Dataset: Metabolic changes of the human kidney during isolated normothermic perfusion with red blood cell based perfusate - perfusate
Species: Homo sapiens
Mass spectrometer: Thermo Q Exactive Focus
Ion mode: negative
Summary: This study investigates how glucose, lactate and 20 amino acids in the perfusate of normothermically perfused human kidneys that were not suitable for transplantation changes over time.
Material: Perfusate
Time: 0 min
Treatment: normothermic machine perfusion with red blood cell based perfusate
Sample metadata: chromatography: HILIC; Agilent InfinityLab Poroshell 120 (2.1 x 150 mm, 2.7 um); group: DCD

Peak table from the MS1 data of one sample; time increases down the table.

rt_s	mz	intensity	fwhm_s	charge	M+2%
19	201.906	2.8e5	13	-	-
19	289.087	2.8e5	1	-	-
19	198.905	2.8e5	2	-	-
19	197.061	2.8e5	1	-	-
19	262.818	2.5e5	2	-	-
19	497.632	2.4e5	2	-	-
19	202.903	2.3e5	3	-	-
19	249.970	2.2e5	1	-	-
19	260.818	2.2e5	2	-	-
19	661.611	2.2e5	1	1	-
19	397.108	2.2e5	1	-	-
19	381.113	2.0e5	1	-	-
19	243.066	1.8e5	1	-	-
19	227.071	1.8e5	1	-	-
19	415.696	1.7e5	2	-	-
19	200.851	1.5e5	3	-	-
19	498.632	1.5e5	1	-	-
19	259.864	1.5e5	2	-	-
19	256.820	1.4e5	1	-	-
19	163.917	1.4e5	1	-	-
19	261.819	1.4e5	1	-	-
19	362.743	1.4e5	3	-	-
19	264.820	1.3e5	2	-	-
19	360.742	1.3e5	2	-	-
19	300.979	1.3e5	1	-	-
19	698.481	1.3e5	1	-	-
19	261.838	1.2e5	1	-	-
19	149.060	1.1e5	1	-	-
19	538.611	1.1e5	3	-	-
19	462.669	9.4e4	2	-	-
19	258.818	9.3e4	1	-	-
19	461.669	8.6e4	1	-	-
19	136.040	8.3e4	1	-	-
19	199.076	8.2e4	1	-	-
19	165.055	8.1e4	1	-	-
19	364.745	8.1e4	1	-	-
19	459.670	7.8e4	1	-	-
19	100.933	7.7e4	2	-	-
19	356.745	7.3e4	2	-	-
19	183.004	7.2e4	1	-	-
19	539.611	7.1e4	2	-	-
19	597.556	6.3e4	3	-	-
19	200.858	6.2e4	4	-	-
19	460.669	5.6e4	3	-	-
19	264.968	5.5e4	4	-	-
19	337.905	5.0e4	2	-	-
19	464.671	4.9e4	2	-	-
19	150.056	4.5e4	2	-	-
19	562.594	4.4e4	2	-	-
19	179.071	3.9e4	2	-	-
19	109.029	3.8e4	2	-	-
19	127.076	3.4e4	2	-	-
19	161.894	2.9e5	4	-	-
19	108.423	2.9e5	3	-	-
19	123.902	2.8e5	4	-	-
19	699.475	2.7e5	1	-	-
19	338.760	2.5e5	5	1	-
19	700.475	2.5e5	1	1	22
19	599.552	2.4e5	1	1	28
19	319.776	2.2e5	3	-	-
19	616.554	2.1e5	1	1	37
19	334.745	2.0e5	4	-	-
19	438.686	1.8e5	4	1	-
19	219.175	1.8e5	11	1	-
19	200.904	1.5e5	3	-	-
19	206.906	1.5e5	3	-	-
19	203.904	1.4e5	3	-	-
19	81.046	1.4e5	70	-	-
19	238.912	1.4e5	7	-	-
19	259.819	1.4e5	2	-	-
19	106.926	1.2e5	3	-	-
19	198.931	1.0e5	4	-	-
19	697.480	1.0e5	1	-	-
19	412.715	9.9e4	3	-	-
19	359.744	9.3e4	2	-	-
19	312.790	9.3e4	4	-	-
19	135.945	8.9e4	1	-	-
19	261.860	8.5e4	2	-	-
19	442.700	7.2e4	1	-	-
19	108.922	6.5e4	2	-	-
19	361.743	6.3e4	2	-	-
19	141.924	5.9e4	2	-	-
19	113.926	5.8e4	1	-	-
19	614.559	5.6e4	2	-	-
19	164.071	5.4e4	3	-	-
19	197.856	5.0e4	4	-	-
19	112.040	4.9e4	3	-	-
19	85.029	4.8e4	69	-	-
19	166.914	4.8e4	3	-	-
19	149.944	4.6e4	5	-	-
19	315.771	4.6e4	2	-	-
19	297.781	4.3e4	3	-	-
19	181.072	3.9e4	10	-	-
19	346.992	3.7e4	4	-	-
19	195.114	3.7e4	9	-	-
19	638.535	3.6e4	2	-	-
19	456.671	3.5e4	3	-	-
19	126.056	3.5e4	2	-	-
19	336.766	3.5e4	5	-	-
19	213.851	3.1e4	3	-	-
20	96.986	6.7e4	1	-	-
20	254.852	5.8e4	5	-	-
20	187.051	5.7e4	32	-	-
20	339.838	4.5e4	2	-	-
20	142.925	4.4e4	8	-	-
20	238.835	3.1e4	9	-	-
20	161.935	1.5e5	10	-	-
20	257.846	1.1e5	7	-	-
20	138.910	8.4e4	7	-	-
20	147.946	8.2e4	6	-	-
20	175.124	8.0e4	73	-	-
20	233.825	5.9e4	4	-	-
20	200.911	5.2e4	10	-	-
20	272.820	3.5e4	6	-	-
20	153.992	3.2e4	8	-	-
20	297.828	3.1e4	9	-	-
20	395.756	1.6e5	5	-	-
20	156.921	1.5e5	13	-	-
20	148.096	1.1e5	72	-	-
20	156.944	8.8e4	7	-	-
20	238.815	8.5e4	4	-	-
20	209.129	6.2e4	13	-	-
20	396.754	5.6e4	6	-	-
20	192.078	5.2e4	69	-	-
20	335.745	5.2e4	3	-	-
20	520.678	4.9e4	3	1	-
20	127.897	4.6e4	4	-	-
20	585.853	3.6e4	5	-	-
20	436.691	3.3e4	5	-	-
20	215.074	3.3e4	67	-	-
20	139.051	3.1e4	4	-	-
21	392.761	5.4e4	5	1	-
21	420.752	3.4e4	6	-	-
22	96.986	9.0e4	2	-	-
22	138.890	8.3e4	8	-	-
22	122.024	4.2e4	2	-	-
22	293.836	3.8e4	7	-	-
22	162.934	3.4e4	7	-	-
22	345.882	3.1e4	5	-	-
22	214.071	2.8e5	73	-	-
22	189.140	1.2e5	74	1	-
22	162.931	6.3e4	10	-	-
22	145.051	4.0e4	68	-	-
22	221.104	2.2e5	70	-	-
22	183.097	8.8e4	62	-	-
22	184.934	4.2e4	9	-	-
22	224.104	3.3e4	66	-	-
22	160.061	3.1e4	68	-	-
23	292.836	1.9e5	10	-	-
23	112.001	4.2e4	14	-	-
23	96.986	6.6e4	1	-	-
23	96.977	5.7e4	68	-	-
24	317.889	3.4e4	17	-	-
24	340.795	1.0e5	20	1	38
24	394.867	7.1e4	18	1	-
24	334.797	5.8e4	20	-	-
24	336.795	4.4e4	14	-	-
24	152.035	1.6e5	23	-	-
25	125.900	5.3e4	6	-	-
25	174.887	4.4e4	18	-	-
25	156.998	1.3e5	70	-	-
25	244.897	6.7e4	20	-	-
26	339.796	4.7e4	19	-	-
26	337.796	7.9e4	11	-	-
26	338.795	6.9e4	18	-	-
26	76.970	6.3e4	70	-	-
26	223.872	3.9e4	14	-	-
27	96.986	7.8e4	12	-	-
28	316.890	1.4e5	22	-	-
28	194.856	6.3e4	42	-	-
28	221.874	6.2e4	15	-	-
28	134.080	3.6e4	68	-	-
28	264.944	3.3e4	20	-	-
28	315.893	3.4e4	21	-	-
28	196.853	5.5e4	46	-	-
29	87.045	2.3e5	49	1	-
30	83.033	9.6e4	73	-	-
30	143.915	5.3e4	48	-	-
31	245.895	1.9e5	60	-	-
31	125.900	3.9e4	9	-	-
32	157.006	4.6e4	69	-	-
32	234.872	6.8e4	37	-	-
32	151.043	4.5e4	49	-	-
34	236.870	4.1e4	39	-	-
35	272.883	4.9e4	38	-	-
36	162.982	5.4e4	68	-	-
37	237.871	7.2e4	38	-	-
37	239.871	4.3e4	33	-	-
37	242.873	4.3e4	42	-	-
37	156.005	9.5e4	78	-	-
38	192.911	1.3e5	64	-	-
39	95.980	8.2e4	69	-	-
39	171.831	6.2e4	62	-	-
40	118.005	4.1e4	42	-	-
41	125.900	3.3e4	13	-	-
41	98.967	5.1e4	65	-	-
42	172.958	2.6e5	84	-	-
42	240.871	1.1e5	39	-	-
42	238.870	7.7e4	39	-	-
43	196.903	1.0e5	55	-	-
